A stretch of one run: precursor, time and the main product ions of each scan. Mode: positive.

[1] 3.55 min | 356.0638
253.9982=100
226.0024=21
210.0085=18
154.0735=16
285.0557=15
356.0653=14
271.0393=13
272.0092=11
282.0675=11
315.1091=10
296.0465=9
228.0200=8
83.0611=8
242.0357=7
255.9777=6
333.0772=6
254.0247=5
257.9980=5
164.0928=5
111.0447=4
285.0180=4
297.0672=4
95.0496=4
169.9912=4
310.0610=4
164.9825=4
153.1042=4
273.1224=3

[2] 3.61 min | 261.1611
112.0872=100
113.0906=77
261.1611=77
114.0940=16
113.0839=11
114.0873=7
120.0810=6
132.0525=4
133.0552=3

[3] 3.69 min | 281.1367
170.0577=100
281.1367=86
263.0811=21
134.0689=8
236.1280=8
90.9770=6
121.0657=5
219.0912=5
260.1295=5
182.9437=5
159.0789=5
239.9057=4
260.1026=4
91.0546=4
105.0707=4
75.1002=4
170.9612=3

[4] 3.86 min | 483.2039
483.2064=100
239.0790=89
296.1088=21
112.0872=17
339.1636=16
338.1557=14
337.1483=13
267.1563=12
409.1709=5
260.1586=5
259.1556=4
307.1013=4
347.1071=4
281.0992=4
323.1329=3
83.0606=3
90.9771=2
381.1380=2

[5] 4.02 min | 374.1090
306.1211=100
328.1030=12
90.9771=10

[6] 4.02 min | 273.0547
250.0387=100
84.9603=73
222.0437=62
214.0853=55
112.0872=22
268.0491=21
204.0327=17
232.0276=17
240.0542=16
231.1129=16
256.1345=11
102.9707=9
168.0811=5
121.0651=5
86.0969=4
232.1212=3
228.0149=3
158.0961=3
137.0964=3
84.0814=3
255.1140=3
186.0223=3
183.0688=3
179.1064=2
213.0897=2
88.0401=2
165.0484=2
135.1171=2

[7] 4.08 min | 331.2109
112.0872=100
331.2116=64
98.9846=28
155.0923=5
268.1625=5
105.0337=4
176.9888=4
289.9980=3
83.0610=2
210.1204=2
266.8739=2

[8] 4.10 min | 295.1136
112.0872=100
295.1158=40
90.9771=37
148.0756=32
131.0493=16
252.1255=10
158.9640=9
253.1337=9
212.0896=9
111.0442=7
235.1270=5
221.1073=5
121.0646=5
225.9151=4
277.1773=4
109.0652=3
253.0960=3
159.1173=3
105.0700=3
259.1696=3
237.1086=3
211.0867=3
85.0651=3
95.0131=2
99.0806=2
93.0707=2
253.9095=2
167.0071=2

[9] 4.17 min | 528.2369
243.0876=100
130.0652=38
286.1551=14
172.0869=4
216.0767=4
287.0519=3

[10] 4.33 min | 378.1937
112.0872=100
378.1921=80
333.1708=17
250.1092=5
155.0930=5
83.0610=3
176.0705=3
138.0666=2
164.0931=2

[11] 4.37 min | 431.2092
431.2083=100
386.2153=31
359.1873=18
240.1099=14
299.1470=11
239.1063=8
388.1536=7
316.1346=6
327.1793=5
105.0338=4
256.1330=4
316.1747=3
295.1888=3
343.1558=3
315.1249=3
83.0610=3
298.1437=3
387.1450=2
317.1404=2
257.1355=2
413.3227=2
385.2122=2
344.2038=2
329.1401=2
90.9774=2
158.9636=1
315.1715=1
95.0497=1

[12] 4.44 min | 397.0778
112.0872=100
113.0905=37
397.0778=15
113.0837=6
104.0532=5
352.1739=4
84.0814=3
83.0609=3
237.1029=3
292.1165=3

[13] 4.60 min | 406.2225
112.0872=100
259.1548=31
282.1235=13
364.1645=13
316.1807=11
353.2487=10
105.0342=7
259.1099=7
307.2431=6
274.1347=6
107.0496=5
300.1357=5
363.1586=5
83.0610=5
325.2543=4
215.1194=4
370.2752=4
231.1164=3
273.1284=3
181.1233=3
149.1333=3
111.0449=3
200.1069=3
91.0548=3
131.0497=3
361.2022=3
137.0453=3
259.1788=3

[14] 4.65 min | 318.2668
255.1954=100
237.1848=75
151.1117=38
139.1117=25
225.1849=17
169.1221=12
127.1118=12
273.2064=11
155.1066=8
81.0704=6
166.1594=5
133.1013=5
121.1014=5
219.1752=4
97.0651=4
109.1014=4
145.1010=4
211.1689=4
95.0859=4
125.0963=4
107.0858=4
123.1167=3
85.0651=3
210.1845=3
143.1064=3
91.0548=3
192.1740=3
207.1738=3

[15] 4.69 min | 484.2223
484.2227=100
394.1914=24
469.2002=18
466.3184=10
164.0931=6
396.1719=5
378.1597=5
412.2013=4
357.1944=4
339.1361=2
83.0608=2
260.1509=2
416.1580=2
438.1804=2
400.2727=1
352.1446=1
456.1945=1
144.0448=1
366.1966=1
439.2124=1
395.1624=1
271.8300=1
395.8403=1
351.1370=1
208.1058=1
224.1061=1
109.1017=1
177.1012=1

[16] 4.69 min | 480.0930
144.0445=100
83.0610=50
480.0922=45
446.1911=11
167.0818=9
185.0921=5
337.0537=4
398.0401=3
85.0287=3
438.1986=3

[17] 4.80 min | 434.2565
389.2335=100
289.1334=20
404.2568=15
277.1327=5
101.1077=4
306.1592=3
330.1785=3

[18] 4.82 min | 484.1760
374.1453=100
484.1805=21
346.1139=18
290.0515=12
318.0826=12
439.2118=4
357.1963=4
233.9886=4
394.1923=3
83.0609=2
262.0197=2

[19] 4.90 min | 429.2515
429.2520=100
83.0610=58
329.1627=16
257.1416=5
393.2762=4
237.1022=3
91.0545=2
95.0863=1
139.1124=1
125.0966=1
121.1016=1
131.0493=1
246.0475=1

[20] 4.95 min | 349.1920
349.1912=100
321.1594=55
289.1732=28
307.1837=21
281.0391=19
233.1109=9
125.0711=5
332.1676=4
90.9773=3
144.0444=2
91.0545=2
155.1548=2
83.0608=2
277.1693=2
291.1554=2
158.0964=1
321.1260=1
113.0481=1
105.0341=1

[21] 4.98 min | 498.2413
498.2390=100
408.2074=23
483.2144=15
392.1753=7
410.1846=6
426.2188=4
365.1519=2
83.0608=2
380.1699=1
221.0764=1
435.1896=1
299.3567=1
369.3676=1
91.0549=1
82.9328=1
129.0930=1
104.8881=1

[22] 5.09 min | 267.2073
135.0804=100
222.1487=73
152.1069=37
105.0703=2

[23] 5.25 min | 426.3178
87.0446=100
355.2630=34
205.1434=32
373.2737=10
213.1634=3
337.2513=2

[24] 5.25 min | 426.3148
87.0446=100
355.2630=29
205.1434=29
373.2739=8
337.2520=2
213.1633=2

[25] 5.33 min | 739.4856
739.4911=100
539.3730=14
522.3506=11
621.3806=10
593.3849=7
381.2626=7
425.1994=5
457.2888=4
275.2615=3
199.2513=3
272.7120=3
258.0591=3
283.8989=3

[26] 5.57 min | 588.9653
304.9779=100
306.9760=90
125.0964=12
190.0853=12
89.0601=6
147.1163=5
95.0859=5
151.1116=4
81.0702=4
107.0858=4
135.1167=4
121.1007=3
517.3957=3
521.3410=3
296.2881=3
85.0650=3
507.4398=3
132.9400=2
90.9771=2
94.9386=2

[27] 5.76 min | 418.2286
418.2278=100
312.1493=54
327.1728=45
285.1259=7
376.1795=2
91.0544=2
305.1853=1
232.1127=1

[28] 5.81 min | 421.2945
421.2966=100
283.1691=25
83.0609=21
403.2820=15
339.2318=12
147.1181=1
175.1131=1
121.1023=1
105.0343=1
121.0653=1
275.2018=1
357.1155=1
105.0707=1
133.1029=1
341.2694=1
109.1020=1

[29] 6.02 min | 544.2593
426.1852=100
408.1752=35
462.2063=29
444.1961=27
424.1694=13
440.1633=10
225.1961=9
390.1642=8
406.1567=8
476.1852=5
382.1585=5
404.1418=5
396.1747=4
411.1601=4
422.1520=4
127.1119=4
458.1726=4
378.1639=3
200.1280=3
201.1228=3
473.3616=3
362.1686=3
121.0650=3
480.2198=3
151.1115=3
84.0814=2
383.1682=2
328.1130=2

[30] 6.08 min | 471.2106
84.0814=100
130.0686=28
358.1614=26
310.1581=20
136.0250=19
275.0881=18
386.1573=17
88.0221=16
342.0720=16
273.0726=15
315.0853=14
132.0844=13
300.0259=11
247.1780=10
388.1367=10
273.0393=8
162.0038=7
199.0900=6
167.1182=5
181.1340=4
247.0932=4
89.0603=4
360.1403=4
189.9995=4
133.0860=4
82.0294=3
225.1242=3
195.1129=3

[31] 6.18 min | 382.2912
225.1386=100
339.2305=24
156.1384=15
183.0917=12
231.1862=9
340.2385=7
211.0865=7
253.1337=7
319.2272=3
121.1017=3
109.1016=2
144.0449=2
166.0651=2
145.0433=2
93.0704=2
105.0338=2
337.1562=2

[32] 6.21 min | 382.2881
225.1386=100
382.2842=29
339.2306=27
156.1385=16
183.0914=12
231.1854=11
253.1333=9
340.2390=6
211.0864=5
105.0338=5
301.2160=4
319.2285=3
131.0495=3
129.0481=3
149.0961=3
337.1558=2
146.0425=2
105.0703=2
125.0961=2
81.0704=2

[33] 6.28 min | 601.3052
601.3059=100
558.2523=77
201.1231=17
559.2602=13
542.2356=5
298.1206=5
383.2914=5
84.0815=4
100.0400=3
467.2081=3
466.2002=3
218.1502=3
202.1273=3
384.2920=2
557.2421=2
347.2580=2
109.1015=2
102.0918=2
105.0704=2

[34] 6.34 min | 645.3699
645.3696=100
376.1680=66
183.0916=45
419.2227=40
184.0994=27
377.1759=16
208.0868=15
351.1727=10
210.1275=8
226.1464=6
393.1945=6
211.1228=3
285.1261=2
225.1384=2
603.3242=2
235.1225=2
227.1542=2
211.1374=1

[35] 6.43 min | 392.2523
105.0703=100
234.1125=15
131.0492=14
234.1490=9
347.1962=5
86.0969=4
310.2606=4
190.1591=3
149.0231=2
262.1440=2
86.0605=2
356.2670=2

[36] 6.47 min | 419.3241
149.0233=100
85.1017=38
401.2640=5
95.0859=4
373.0786=3
212.0897=3
167.0345=3
127.1481=3
211.0866=2

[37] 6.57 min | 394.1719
156.1383=100
190.1259=30
100.0761=8
159.0473=6
394.1722=5
134.0963=4
85.0112=3
134.0634=3
323.2593=2

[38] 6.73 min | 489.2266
381.1364=100
396.1597=68
131.0493=36
273.1384=26
301.1700=12
414.1702=11
361.1912=11
309.1164=7
444.1669=6
337.1474=5
308.1083=5
275.1547=5
323.1304=4
354.1120=4
319.1430=3
287.1547=3
91.0547=3
399.1520=3
105.0337=3
426.1564=3
156.1384=3
103.0548=3
335.0944=2
260.1432=2

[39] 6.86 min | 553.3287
463.2489=100
211.0865=76
478.2723=69
183.0916=33
253.1334=29
225.1383=17
237.1020=12
209.1074=8
210.0787=4
328.1812=4
211.1214=3

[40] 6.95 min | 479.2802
211.0864=100
183.0916=48
253.1333=24
210.0786=7
92.0499=5
479.2805=2
133.0396=2

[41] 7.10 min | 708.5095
495.2655=100
607.3908=53
551.3282=51
439.2029=48
663.4537=45
383.1401=26
327.0774=11
143.1068=3
89.0603=2

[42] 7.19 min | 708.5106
495.2655=100
607.3907=56
439.2029=52
551.3282=51
663.4533=46
383.1403=27
327.0778=10

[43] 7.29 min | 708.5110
495.2655=100
607.3906=58
551.3282=52
439.2028=51
663.4531=49
383.1402=27
327.0775=9

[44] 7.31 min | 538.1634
182.0601=100
349.0463=60
167.9936=30
154.0652=6
256.9959=6
183.0679=5
470.3301=2

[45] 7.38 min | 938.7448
149.0233=100
167.0338=28
85.1017=10
307.1902=5
141.1637=4
447.3460=4

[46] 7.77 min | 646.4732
211.0866=100
646.4723=71
183.0917=45
253.1335=23
420.3264=20
308.2004=20
534.3479=6
210.0793=6
168.0809=4
92.0502=4
322.2558=4
250.1600=3
107.0861=2
309.2740=2
224.1459=2
430.0752=2
451.2032=2
321.2459=2

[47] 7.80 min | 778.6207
149.0233=100
129.0547=84
147.0651=73
111.0443=43
101.0600=24
259.1900=17
167.0337=17
371.3148=17
241.1797=11
279.1591=5
83.0499=3
391.2855=3
113.1331=3

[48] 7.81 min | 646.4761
211.0864=100
646.4712=70
183.0917=47
253.1333=26
308.2012=18
420.3258=17
210.0785=6
322.2531=5
210.1274=4
534.3476=4
376.1176=4
394.3479=4
250.1584=4
265.7236=3
392.7275=3
259.2037=3
138.9877=3

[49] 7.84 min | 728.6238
149.0234=100
338.3416=26
167.0338=20
282.2792=18
81.0704=7
338.2828=6
247.2426=5
89.0601=4
95.0865=4
265.2527=4
109.1016=3
97.1012=3
279.1586=3
113.1325=3
503.8260=3
247.1492=3
114.0916=3
646.2360=3
84.0451=2
91.9263=2
83.9733=2
83.0863=2
218.0881=2

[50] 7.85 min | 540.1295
156.1384=100
412.2412=27
315.0615=26
313.0468=24
476.1863=24
299.0311=23
163.0752=15
287.0667=15
347.0334=11
100.0761=10
231.1855=10
314.0537=8
273.0146=7
255.0953=7
164.0788=6
245.0207=6
414.2687=6
285.0510=5
540.1287=5
149.0597=5
443.2066=4
434.1387=4
177.0550=4
513.8121=4
89.0602=4
95.0862=3
475.1737=3
105.0339=3

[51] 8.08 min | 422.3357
310.2162=100
422.3361=54
198.0913=42
134.0964=6
381.3177=5
337.2725=3
377.2872=3
90.9771=3
336.2676=2

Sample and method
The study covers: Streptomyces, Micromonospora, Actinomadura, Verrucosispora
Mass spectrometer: Q Exactive
Study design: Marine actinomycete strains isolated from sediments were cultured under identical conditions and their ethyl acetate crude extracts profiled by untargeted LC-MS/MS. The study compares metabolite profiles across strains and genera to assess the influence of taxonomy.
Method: Q Exactive, C18, positive mode
Extract: ethyl acetate
Strain: PTE-031
Medium: medium A1
Material: bacterial culture crude extract
Time: 7 days
Project: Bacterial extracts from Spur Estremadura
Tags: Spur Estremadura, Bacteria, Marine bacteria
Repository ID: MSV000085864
